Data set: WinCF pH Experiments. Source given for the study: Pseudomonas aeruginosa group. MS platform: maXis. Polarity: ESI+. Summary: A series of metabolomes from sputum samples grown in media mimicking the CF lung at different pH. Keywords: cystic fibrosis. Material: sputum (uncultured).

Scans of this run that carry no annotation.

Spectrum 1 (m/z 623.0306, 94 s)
{"mz": [143.0633, 272.9144, 285.9521, 290.0033, 354.9397, 366.9294, 413.9870, 432.8708, 456.8968, 466.8503, 540.0049, 558.0064, 621.3859, 623.0293],
 "intensity": [160, 166, 175, 169, 200, 207, 185, 166, 254, 204, 363, 254, 257, 999]}

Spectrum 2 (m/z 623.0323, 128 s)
{"mz": [125.9907, 246.9514, 269.7647, 414.9951, 417.1643, 448.8305, 457.9813, 471.0218, 476.0090, 477.9740, 540.0085, 541.0048, 557.9957, 623.0286],
 "intensity": [331, 289, 315, 395, 315, 305, 305, 331, 411, 524, 764, 390, 326, 999]}

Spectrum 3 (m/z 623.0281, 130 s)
{"mz": [212.9208, 252.9444, 270.0034, 375.1044, 376.8389, 402.9323, 413.9817, 434.7513, 477.9950, 478.9979, 493.2500, 540.0083, 541.0030, 623.0298],
 "intensity": [268, 303, 285, 357, 227, 254, 232, 263, 290, 285, 232, 539, 272, 999]}

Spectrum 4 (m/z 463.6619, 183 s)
{"mz": [129.1037, 171.1127, 363.1166, 383.1304, 389.0717, 397.1510, 398.1451, 404.1543, 407.1548, 419.1573, 419.6609, 420.1562, 455.1516, 463.6584],
 "intensity": [186, 188, 218, 188, 186, 235, 267, 307, 200, 999, 444, 225, 576, 376]}

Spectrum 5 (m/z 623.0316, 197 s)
{"mz": [164.9318, 173.0789, 250.8809, 306.7789, 307.9847, 320.8989, 399.0033, 432.2015, 455.9736, 506.2247, 515.8859, 556.2503, 603.3137, 623.0269],
 "intensity": [363, 316, 263, 311, 268, 292, 292, 330, 297, 287, 392, 268, 277, 999]}

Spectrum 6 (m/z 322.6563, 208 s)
{"mz": [110.0715, 111.0729, 132.9609, 136.0770, 138.0661, 144.1186, 157.1081, 162.0218, 176.1116, 202.1064, 203.0995, 239.9022, 252.1071, 285.1060],
 "intensity": [999, 165, 152, 495, 270, 163, 147, 174, 212, 319, 172, 152, 149, 158]}

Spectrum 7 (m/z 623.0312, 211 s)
{"mz": [106.0504, 136.0755, 157.1281, 192.0861, 214.1126, 226.1191, 341.2191, 395.9716, 463.8064, 482.9777, 488.8404, 539.9937, 620.0383, 623.0314],
 "intensity": [328, 312, 359, 338, 531, 317, 317, 349, 364, 369, 369, 333, 359, 999]}

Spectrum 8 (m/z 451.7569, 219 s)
{"mz": [115.0350, 173.1272, 174.1306, 201.1262, 239.1054, 254.1555, 259.8861, 303.0451, 320.1515, 351.7001, 352.1965, 386.9106, 401.2273, 432.0238],
 "intensity": [137, 999, 135, 229, 142, 218, 168, 199, 137, 192, 233, 144, 222, 144]}

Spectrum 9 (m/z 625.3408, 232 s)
{"mz": [96.9235, 116.0687, 118.0735, 120.0812, 145.9306, 240.0929, 252.1542, 338.6983, 378.0933, 435.7707, 436.2480, 486.8861, 622.0286, 623.0277],
 "intensity": [122, 221, 136, 227, 140, 128, 150, 142, 144, 162, 130, 126, 999, 802]}

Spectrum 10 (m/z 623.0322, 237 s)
{"mz": [127.0840, 136.0754, 241.1691, 259.0503, 300.1201, 336.1815, 416.9002, 418.9850, 477.9848, 518.2812, 539.9301, 540.0031, 558.0239, 623.0275],
 "intensity": [892, 461, 638, 477, 569, 469, 469, 477, 630, 530, 538, 999, 676, 922]}

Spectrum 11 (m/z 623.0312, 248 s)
{"mz": [110.0746, 129.0975, 132.1028, 138.1073, 196.0681, 211.1349, 232.0671, 279.1963, 284.1872, 323.2177, 440.9485, 504.2614, 540.0037, 623.0286],
 "intensity": [630, 315, 331, 320, 310, 310, 320, 337, 363, 347, 326, 331, 337, 999]}

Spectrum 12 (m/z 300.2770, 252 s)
{"mz": [113.9652, 120.0887, 133.0618, 140.1425, 141.1455, 171.1237, 209.1469, 225.1070, 237.1118, 249.1491, 264.2295, 264.7313, 275.1964, 298.3131],
 "intensity": [163, 170, 291, 999, 284, 189, 294, 170, 159, 199, 244, 163, 180, 199]}

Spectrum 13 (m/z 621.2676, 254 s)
{"mz": [136.0746, 145.0986, 222.8846, 248.0905, 273.0919, 322.1320, 354.1763, 384.1589, 393.1425, 440.0845, 467.9894, 469.0134, 469.1339, 491.2339],
 "intensity": [999, 260, 252, 850, 224, 232, 232, 263, 283, 240, 248, 248, 236, 311]}

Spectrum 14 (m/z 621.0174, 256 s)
{"mz": [93.9641, 133.0582, 136.0750, 187.0666, 219.0845, 221.2790, 231.0625, 248.0870, 279.0930, 335.1399, 376.1001, 385.0905, 556.2453, 562.2246],
 "intensity": [486, 493, 999, 412, 540, 391, 391, 770, 419, 466, 412, 405, 405, 574]}

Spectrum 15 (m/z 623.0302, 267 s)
{"mz": [102.0582, 136.0824, 139.8529, 189.1413, 209.1091, 300.0582, 317.1638, 329.2058, 416.9514, 437.1966, 540.0022, 541.0116, 558.0283, 623.0261],
 "intensity": [300, 366, 300, 281, 305, 277, 267, 295, 272, 272, 572, 413, 403, 999]}

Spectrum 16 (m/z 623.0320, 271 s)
{"mz": [110.0733, 120.0800, 132.0983, 284.2040, 285.1263, 286.1543, 325.7134, 348.9699, 391.2119, 475.9852, 477.9933, 530.5906, 540.0059, 623.0308],
 "intensity": [268, 220, 235, 235, 220, 257, 242, 246, 294, 235, 254, 238, 332, 999]}

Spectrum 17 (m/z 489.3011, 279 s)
{"mz": [101.0586, 110.0732, 158.1412, 158.9998, 188.0712, 250.1792, 293.1193, 310.1617, 413.2651, 436.6843, 469.3234, 470.2892, 471.2789, 489.2976],
 "intensity": [165, 209, 165, 207, 160, 184, 160, 190, 322, 173, 168, 234, 173, 999]}

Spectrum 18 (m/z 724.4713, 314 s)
{"mz": [110.0690, 127.0861, 129.0634, 144.0803, 158.9570, 188.0656, 191.0651, 283.1322, 437.1909, 438.1923, 439.3256, 453.1634, 551.1420, 620.2800],
 "intensity": [100, 112, 105, 140, 112, 114, 107, 100, 999, 287, 138, 114, 107, 132]}

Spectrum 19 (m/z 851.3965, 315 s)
{"mz": [107.9646, 110.8734, 158.9671, 160.9885, 181.0290, 184.0723, 265.1193, 350.1290, 420.2350, 437.1908, 438.1909, 439.1994, 568.9847, 670.5787],
 "intensity": [113, 122, 109, 124, 144, 304, 129, 124, 113, 999, 238, 133, 127, 113]}

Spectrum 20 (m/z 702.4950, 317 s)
{"mz": [127.1469, 273.2039, 288.2872, 289.2916, 296.2077, 334.8203, 433.8896, 437.2027, 438.2088, 442.8416, 443.1721, 517.7166, 539.1691, 603.2020],
 "intensity": [92, 108, 999, 319, 103, 97, 92, 121, 136, 116, 90, 97, 90, 97]}

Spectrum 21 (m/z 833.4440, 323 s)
{"mz": [109.1016, 122.0110, 180.8981, 233.1676, 338.2624, 390.7323, 412.9043, 417.2619, 429.6515, 437.1922, 438.1354, 438.1974, 484.8974, 565.9972],
 "intensity": [134, 148, 130, 146, 143, 136, 134, 136, 157, 999, 127, 405, 150, 148]}

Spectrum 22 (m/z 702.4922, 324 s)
{"mz": [59.9987, 162.1814, 184.0712, 185.0745, 203.0486, 217.0762, 254.9241, 288.2891, 289.2528, 289.2942, 291.3492, 419.2432, 437.1984, 545.1349],
 "intensity": [50, 46, 122, 51, 42, 46, 53, 999, 41, 195, 52, 64, 147, 42]}

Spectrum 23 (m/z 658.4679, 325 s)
{"mz": [133.0615, 135.0778, 136.0745, 211.1924, 216.8717, 217.0708, 244.2623, 245.2658, 253.8616, 394.1459, 437.1930, 465.0867, 557.0283, 579.0570],
 "intensity": [108, 175, 236, 128, 102, 121, 999, 512, 111, 114, 173, 104, 109, 108]}

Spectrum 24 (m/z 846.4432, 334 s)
{"mz": [119.0840, 120.0905, 135.1100, 184.0732, 281.1339, 295.1064, 370.4558, 415.2098, 415.2624, 416.2129, 417.2191, 437.1930, 439.1962, 627.1552],
 "intensity": [295, 97, 100, 89, 126, 193, 92, 999, 130, 571, 92, 895, 121, 100]}

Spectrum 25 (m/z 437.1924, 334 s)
{"mz": [120.0873, 121.0912, 152.9254, 169.0438, 174.0711, 186.0184, 266.2796, 268.1342, 303.1168, 303.2827, 304.1156, 304.1388, 425.7370, 437.1919],
 "intensity": [35, 28, 28, 54, 38, 29, 37, 32, 119, 33, 31, 27, 30, 999]}

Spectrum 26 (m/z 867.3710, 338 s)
{"mz": [119.0892, 137.0744, 146.0917, 153.0536, 319.8495, 410.9679, 437.1946, 439.2013, 453.1671, 453.2440, 454.1686, 454.8136, 455.1655, 456.1703],
 "intensity": [36, 27, 26, 31, 30, 26, 96, 27, 999, 44, 302, 28, 137, 30]}

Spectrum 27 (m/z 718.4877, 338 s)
{"mz": [184.0725, 214.1523, 303.2664, 304.2828, 305.2860, 310.2180, 379.1072, 381.8562, 393.2708, 437.1925, 437.3120, 438.1974, 532.8089, 583.2843],
 "intensity": [304, 59, 62, 999, 204, 66, 61, 54, 62, 238, 57, 121, 57, 56]}

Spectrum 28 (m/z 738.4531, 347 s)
{"mz": [135.0039, 184.0720, 280.1966, 299.0328, 387.1176, 437.1910, 438.1945, 439.1966, 450.8242, 461.2879, 530.0039, 565.2449, 601.0952, 618.8701],
 "intensity": [139, 162, 116, 130, 114, 999, 297, 160, 189, 130, 141, 111, 122, 133]}

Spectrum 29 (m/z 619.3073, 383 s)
{"mz": [121.0620, 176.1070, 219.1639, 247.2448, 248.2053, 257.2617, 282.9015, 284.2906, 352.2783, 363.2452, 390.0625, 482.2523, 498.1038, 539.9988],
 "intensity": [541, 560, 541, 579, 551, 560, 579, 654, 607, 598, 672, 999, 541, 738]}

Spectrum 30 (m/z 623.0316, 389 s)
{"mz": [104.1065, 184.0746, 184.1042, 208.9683, 244.9344, 311.9532, 337.2283, 352.2787, 443.2562, 544.6378, 545.3942, 558.0424, 572.3563, 623.0283],
 "intensity": [307, 302, 406, 307, 296, 364, 328, 583, 624, 328, 323, 364, 312, 999]}
